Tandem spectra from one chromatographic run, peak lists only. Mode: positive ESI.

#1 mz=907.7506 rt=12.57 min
111.890 8
113.145 8
120.091 9
134.993 10
169.072 8
198.104 10
229.137 9
259.967 9
306.007 39
307.009 11
308.008 12
331.206 8
337.140 8
380.248 9
436.745 8
458.304 9
465.199 8
473.298 8
475.793 9
489.370 8
497.294 8
502.375 9
509.206 13
564.233 8
603.588 8
742.677 8
824.546 8
907.750 100

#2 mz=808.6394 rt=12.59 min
74.019 5
94.108 5
98.011 6
131.089 5
146.992 39
184.085 100
185.091 11
204.098 7
208.012 6
216.116 5
264.303 6
299.157 7
300.159 7
339.318 6
358.038 6
478.363 6
498.168 5
603.572 17
605.586 6
625.554 19
626.562 7
627.567 7
749.559 28
750.554 14
805.656 7
805.761 12
806.659 12
808.640 23

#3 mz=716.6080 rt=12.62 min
184.082 12
252.282 39
254.261 7
264.284 100
265.286 21
272.275 5
282.294 14
506.520 10
507.528 6
518.521 27
519.525 9
520.533 8
536.533 20
537.539 6
698.597 8

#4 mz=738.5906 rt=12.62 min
121.109 4
127.016 5
127.155 4
138.069 6
161.149 4
162.907 4
184.083 53
185.086 13
186.085 9
200.143 3
201.140 6
239.254 4
280.020 5
315.302 4
355.150 4
433.282 4
461.406 4
484.361 8
493.696 4
495.256 4
497.298 4
551.991 5
578.015 4
595.257 4
716.735 4
721.563 4
736.609 7
738.593 100

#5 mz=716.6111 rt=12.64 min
184.084 6
252.283 22
264.284 100
265.286 15
266.296 4
282.295 18
506.522 7
518.525 19
519.526 9
520.534 10
536.537 19
537.544 6
698.595 4

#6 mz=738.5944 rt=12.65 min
49.966 5
112.127 5
129.077 5
169.026 4
169.212 5
184.085 100
184.130 5
185.089 12
185.121 4
186.099 7
204.097 5
227.197 4
228.148 4
237.184 6
258.031 5
264.287 5
346.802 5
351.285 4
371.382 4
381.328 5
497.379 6
556.936 4
562.547 8
647.132 5
662.791 5
721.888 5
735.617 15
738.596 81

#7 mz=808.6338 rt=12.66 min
63.926 5
125.012 10
146.991 28
156.110 5
174.053 5
182.099 5
183.903 4
184.084 100
204.103 4
205.101 6
208.005 10
244.856 4
299.159 4
351.222 5
387.764 4
414.234 6
552.544 5
603.567 11
625.556 19
626.565 7
627.562 7
706.329 5
738.612 5
749.553 23
750.561 11
751.554 6
805.663 11
808.633 18

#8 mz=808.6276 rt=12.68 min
95.093 7
114.097 7
146.990 52
147.016 6
184.083 100
208.010 6
209.139 8
230.058 8
261.232 7
264.283 7
282.297 8
342.200 7
506.383 13
524.351 9
533.751 7
603.561 22
625.551 16
625.659 11
626.562 11
627.564 10
747.550 7
749.556 34
749.648 8
750.552 14
751.569 9
774.108 7
805.648 15
808.629 34

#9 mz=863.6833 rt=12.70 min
109.106 9
128.160 10
145.057 10
156.088 9
168.073 9
175.157 9
184.081 15
186.088 9
195.113 9
204.096 15
208.002 21
264.280 9
282.310 16
304.019 8
316.052 9
353.302 9
368.837 11
385.920 8
422.083 8
489.195 9
491.687 9
498.292 9
503.353 9
563.397 9
727.507 9
739.594 10
808.624 11
863.682 100

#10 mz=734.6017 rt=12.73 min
125.005 5
184.080 100
185.083 11
734.599 11

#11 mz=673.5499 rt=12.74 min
169.199 9
183.081 10
187.089 8
238.838 9
257.056 9
275.960 7
296.211 9
310.176 11
314.187 8
323.205 7
324.159 8
337.154 8
339.212 7
354.849 8
365.066 8
365.974 10
388.971 7
430.194 9
435.023 8
451.255 10
461.271 8
535.040 8
557.278 9
563.522 8
583.564 9
589.447 8
606.950 8
673.550 100

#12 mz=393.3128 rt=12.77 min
115.978 9
116.044 10
121.035 24
136.063 9
149.028 100
150.032 18
151.042 11
153.001 9
155.042 9
166.992 9
171.001 10
175.001 11
177.010 8
181.061 9
184.995 9
186.997 11
187.946 11
189.013 10
191.033 9
199.012 16
219.891 11
242.109 8
262.142 8
264.283 9
313.191 8
323.841 8
350.850 9
391.306 12

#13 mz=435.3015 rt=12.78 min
54.079 7
69.085 8
113.003 92
115.009 7
121.032 8
123.122 8
131.016 7
149.027 44
149.054 9
150.033 8
151.020 7
153.004 7
161.027 6
168.043 7
169.008 12
169.032 100
169.068 9
170.040 7
184.889 7
185.035 10
209.086 7
229.044 7
242.296 7
251.059 8
293.236 7
300.976 7
381.221 8
397.839 7

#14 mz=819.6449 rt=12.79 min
109.101 12
115.011 10
129.060 10
136.128 10
139.115 11
145.112 12
184.080 71
185.078 10
186.085 21
204.095 32
282.293 12
296.055 13
301.204 16
303.160 10
328.340 13
379.755 12
414.228 11
415.111 10
455.128 10
493.345 10
498.293 11
519.272 13
601.536 11
620.631 13
639.637 12
656.654 16
757.530 10
819.646 100

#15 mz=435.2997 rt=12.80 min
94.994 8
103.905 7
109.103 9
113.004 94
113.034 14
113.971 9
149.028 41
149.143 8
153.060 7
167.039 8
169.030 100
169.057 15
176.990 7
182.056 7
214.065 9
214.257 8
215.145 9
241.087 7
249.194 8
264.905 7
284.304 8
298.357 10
314.173 13
319.914 7
339.300 7
355.190 8
360.194 7
367.028 7

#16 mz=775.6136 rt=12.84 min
94.033 8
95.091 9
98.985 9
146.913 8
184.078 100
191.129 10
212.995 8
246.169 7
285.817 9
299.924 7
300.192 8
335.265 9
338.277 8
339.291 10
363.275 7
392.311 8
399.095 7
450.110 8
465.259 7
497.278 8
547.241 8
563.279 7
586.418 8
591.546 8
598.509 7
631.582 7
720.675 7
775.616 66

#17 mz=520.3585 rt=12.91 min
104.111 11
105.107 13
115.000 11
120.880 13
184.072 15
184.990 12
197.197 12
211.089 13
251.045 28
261.986 13
296.971 13
305.133 36
305.271 12
307.114 34
351.248 14
352.259 12
357.197 11
361.195 100
362.195 32
363.175 59
403.084 12
417.257 57
418.265 27
419.236 25
431.174 12
473.326 13
475.316 12
487.447 12

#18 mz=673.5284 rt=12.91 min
121.096 12
156.960 11
165.163 9
171.107 9
184.028 9
189.026 8
242.844 13
264.288 9
285.254 8
327.238 9
342.802 10
356.120 8
370.697 8
378.932 9
395.829 9
403.092 10
421.178 9
425.833 8
444.337 9
503.299 9
536.537 8
558.184 8
573.176 8
603.419 8
636.067 8
655.205 9
671.449 10
673.527 100

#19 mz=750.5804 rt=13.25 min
92.066 16
97.071 13
119.094 12
121.107 16
133.108 34
135.119 12
161.100 12
164.017 22
184.082 49
184.903 12
226.961 13
248.864 12
279.280 37
337.285 18
356.314 21
361.287 14
364.276 32
365.281 40
385.293 88
386.293 32
387.310 100
388.314 53
395.976 13
407.370 12
449.947 14
450.322 12
549.562 13
606.596 12

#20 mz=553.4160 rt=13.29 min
184.217 9
189.122 11
196.960 10
220.890 9
224.995 9
236.249 11
237.252 9
252.279 9
257.023 9
263.216 9
264.231 10
264.283 10
265.269 10
275.051 10
282.290 28
286.896 9
300.307 23
313.196 100
314.198 13
315.197 21
316.195 10
391.310 10
395.193 9
428.377 10
438.221 10
489.514 9
497.286 12
553.417 35

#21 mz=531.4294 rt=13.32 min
105.004 100
130.081 57
135.122 73
138.039 64
150.105 56
158.984 49
160.018 64
160.981 75
162.043 58
162.974 55
219.805 55
257.110 71
260.969 49
289.979 54
317.306 56
327.184 50
346.230 55
349.195 57
353.200 50
361.047 61
375.177 50
395.360 50
434.261 65
487.318 48
488.321 59
493.379 52
529.553 62
531.434 97

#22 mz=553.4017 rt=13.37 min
132.999 5
137.134 4
139.113 4
184.079 4
203.148 4
209.078 4
236.243 7
263.205 12
264.272 5
265.283 5
282.286 10
300.296 8
312.180 8
313.188 100
314.191 19
315.184 14
421.253 4
465.293 4
538.550 5
553.403 42

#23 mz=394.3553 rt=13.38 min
134.099 20
135.102 1
322.259 3
323.267 5
324.274 1
394.356 100

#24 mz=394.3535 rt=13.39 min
106.065 1
133.089 1
134.098 20
135.102 2
322.257 3
323.265 4
324.270 1
394.353 100

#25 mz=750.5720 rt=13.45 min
121.106 18
133.108 20
135.120 12
143.086 9
145.107 13
148.146 11
149.135 10
155.184 9
164.015 14
184.081 43
195.126 9
203.188 14
279.282 12
285.233 9
330.225 8
330.282 12
361.283 9
362.291 19
364.276 34
365.274 10
385.287 9
387.302 100
388.306 25
390.290 10
571.479 10
609.550 10
611.561 17
748.547 12

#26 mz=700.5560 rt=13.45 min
95.094 7
123.119 5
124.022 6
124.122 4
133.109 5
161.141 5
178.173 4
184.901 6
264.254 6
266.298 7
279.275 21
284.300 5
306.295 6
313.275 7
313.307 5
337.286 100
338.290 19
339.299 4
364.279 12
365.276 7
388.271 6
410.908 5
453.300 4
532.479 5
559.536 12
560.533 6
621.927 5
698.516 5

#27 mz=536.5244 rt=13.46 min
109.110 4
250.263 11
256.275 6
262.262 100
263.267 23
264.277 16
265.281 4
280.273 31
282.284 5

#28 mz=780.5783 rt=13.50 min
146.986 19
184.078 100
185.081 7
575.526 4
597.501 15
721.504 9
722.504 9
780.576 15

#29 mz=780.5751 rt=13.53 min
146.985 30
184.078 100
185.082 9
263.244 4
575.522 7
576.518 7
597.500 20
598.503 5
721.500 12
722.494 7
780.574 14

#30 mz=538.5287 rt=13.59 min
252.273 15
264.273 100
265.276 22
282.284 21
283.288 6

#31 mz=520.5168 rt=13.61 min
206.052 4
250.257 15
251.052 5
252.272 18
264.271 100
264.316 5
265.272 24
282.282 13
283.287 6
307.109 22
363.177 16
364.172 6
419.239 6
490.507 4
520.524 6

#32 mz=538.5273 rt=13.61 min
252.271 13
264.272 100
265.275 22
282.282 19
283.286 4

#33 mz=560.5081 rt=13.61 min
99.041 4
124.086 5
161.973 6
177.114 8
187.070 7
188.105 7
192.189 5
229.196 5
250.293 6
279.058 5
288.265 4
339.276 5
391.049 5
446.278 5
447.396 6
462.267 5
489.180 4
504.100 5
507.565 5
516.205 5
519.267 5
520.341 7
527.178 4
552.300 4
557.511 5
558.498 7
558.559 4
560.511 100

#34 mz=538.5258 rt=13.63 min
252.271 12
264.272 100
265.275 20
282.282 17

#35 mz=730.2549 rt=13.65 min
123.126 6
125.997 7
151.082 7
159.117 8
168.161 6
170.964 6
184.074 100
224.066 8
267.004 6
268.992 8
279.277 7
294.310 7
337.275 10
339.303 8
363.299 20
388.273 6
473.198 6
560.507 27
561.510 8
562.506 6
586.542 7
587.544 11
590.519 6
630.187 6
726.631 7
727.462 7
727.503 6
728.027 13

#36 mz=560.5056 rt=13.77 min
158.973 3
160.973 10
161.975 4
168.037 3
184.881 3
205.082 4
225.135 3
237.064 5
240.169 3
262.260 3
263.258 4
264.275 4
319.101 5
344.235 3
381.164 6
391.086 4
404.106 3
411.178 4
456.292 4
457.307 5
463.222 3
464.001 4
501.427 3
516.007 4
535.170 5
557.480 3
558.400 3
560.506 100

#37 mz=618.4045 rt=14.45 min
124.006 19
171.947 20
193.183 17
208.956 18
226.944 17
269.930 26
282.802 19
288.993 18
289.932 24
293.192 23
294.930 19
315.189 31
333.944 17
345.190 18
351.948 18
393.956 30
413.966 50
415.963 27
418.984 22
455.979 29
457.981 19
475.985 36
477.979 52
519.994 19
520.456 18
539.997 100
557.998 49
558.142 17

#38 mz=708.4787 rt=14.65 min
356.390 8
357.062 6
362.052 7
383.126 11
439.178 17
480.207 6
495.244 75
495.339 7
496.245 30
497.248 12
498.255 6
509.095 6
518.448 6
533.667 8
551.302 77
551.372 7
552.310 43
552.394 9
552.683 7
553.312 28
607.362 100
608.366 31
609.366 12
663.422 81
664.429 43
665.434 18
665.550 7
684.851 6

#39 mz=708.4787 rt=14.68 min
148.981 9
291.214 8
349.042 11
373.225 10
383.115 17
431.183 10
439.182 22
440.182 9
480.554 10
495.243 100
495.319 9
495.428 9
496.247 33
499.274 12
544.571 9
551.301 95
551.402 10
552.304 39
607.360 85
607.451 10
608.362 43
609.365 22
643.507 11
663.420 75
664.179 11
664.421 15
665.509 8
706.454 9

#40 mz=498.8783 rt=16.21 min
90.977 8
93.061 6
98.077 7
107.958 6
123.069 6
126.878 7
132.098 7
134.054 8
156.991 6
158.956 100
159.962 16
164.007 6
169.026 10
182.037 6
183.154 5
184.063 7
184.878 10
200.948 7
226.940 64
226.988 6
227.057 8
229.137 5
252.863 9
272.168 8
294.927 15
295.085 6
350.143 6
465.217 20

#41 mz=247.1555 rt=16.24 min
107.055 10
124.081 100
125.083 11
148.080 37
165.105 13
189.106 4

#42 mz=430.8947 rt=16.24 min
90.971 13
90.987 6
91.979 4
139.125 5
158.957 100
159.963 6
161.100 5
165.101 5
184.883 9
205.009 4
226.865 4
226.942 68
249.151 4
292.156 5
294.923 7
295.003 7
296.015 5
318.871 5
400.768 6

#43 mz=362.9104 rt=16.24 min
102.120 8
113.056 8
118.081 8
147.074 9
150.056 9
150.095 7
158.958 100
167.071 8
171.842 8
178.211 11
184.988 9
213.099 7
224.009 7
226.109 7
226.943 36
227.942 21
233.154 8
265.112 9
278.130 10
283.115 9
292.051 8
294.918 11
318.325 7
320.179 7
334.208 9
344.140 18
361.154 10
361.262 8

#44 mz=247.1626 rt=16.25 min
107.059 9
124.085 100
125.087 12
148.084 36
149.086 5
165.110 12

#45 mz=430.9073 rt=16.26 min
90.975 26
104.101 11
117.897 12
127.005 10
140.981 11
151.002 11
154.016 11
158.960 100
159.005 12
165.001 13
165.083 10
174.986 12
175.950 10
176.216 13
181.022 10
182.088 10
182.888 10
189.000 10
195.986 13
226.949 35
229.051 12
230.790 12
235.110 12
247.157 11
292.790 10
310.811 11
335.152 19
429.275 14

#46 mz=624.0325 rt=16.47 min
393.967 4
475.992 5
477.988 7
540.005 16
558.015 5
622.029 100

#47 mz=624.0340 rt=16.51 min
477.988 6
540.005 13
558.015 5
622.028 100

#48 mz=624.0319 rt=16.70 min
477.987 5
540.004 12
622.029 100

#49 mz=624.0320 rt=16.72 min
477.987 5
540.004 15
622.029 100

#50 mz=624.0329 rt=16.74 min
477.988 5
540.005 12
558.016 4
622.028 100

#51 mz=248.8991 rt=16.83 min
107.063 11
107.084 10
113.964 9
115.958 100
116.955 10
125.087 11
131.000 10
131.975 21
133.967 30
136.057 9
145.929 9
148.090 9
149.909 9
154.893 10
158.954 10
159.124 9
171.911 9
174.898 15
176.981 9
186.920 9
205.139 11
209.001 10
217.872 13
218.818 9
219.978 9
225.872 10
225.974 10
231.905 9

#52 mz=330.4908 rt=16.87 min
156.890 18
157.874 14
172.859 59
173.865 30
174.892 14
184.948 16
190.870 100
199.935 14
200.865 35
201.859 22
202.872 27
208.882 57
216.862 16
217.875 15
218.866 23
221.029 14
226.894 26
236.876 16
236.924 13
237.922 13
238.887 15
240.909 13
246.863 32
258.845 13
259.878 13
264.874 35
282.880 20
305.051 15

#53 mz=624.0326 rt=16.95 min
477.988 6
540.004 13
558.015 5
622.029 100

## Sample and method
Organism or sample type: Homo sapiens
Mass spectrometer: maXis
Sample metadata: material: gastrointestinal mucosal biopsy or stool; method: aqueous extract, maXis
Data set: Human dataset
Accession: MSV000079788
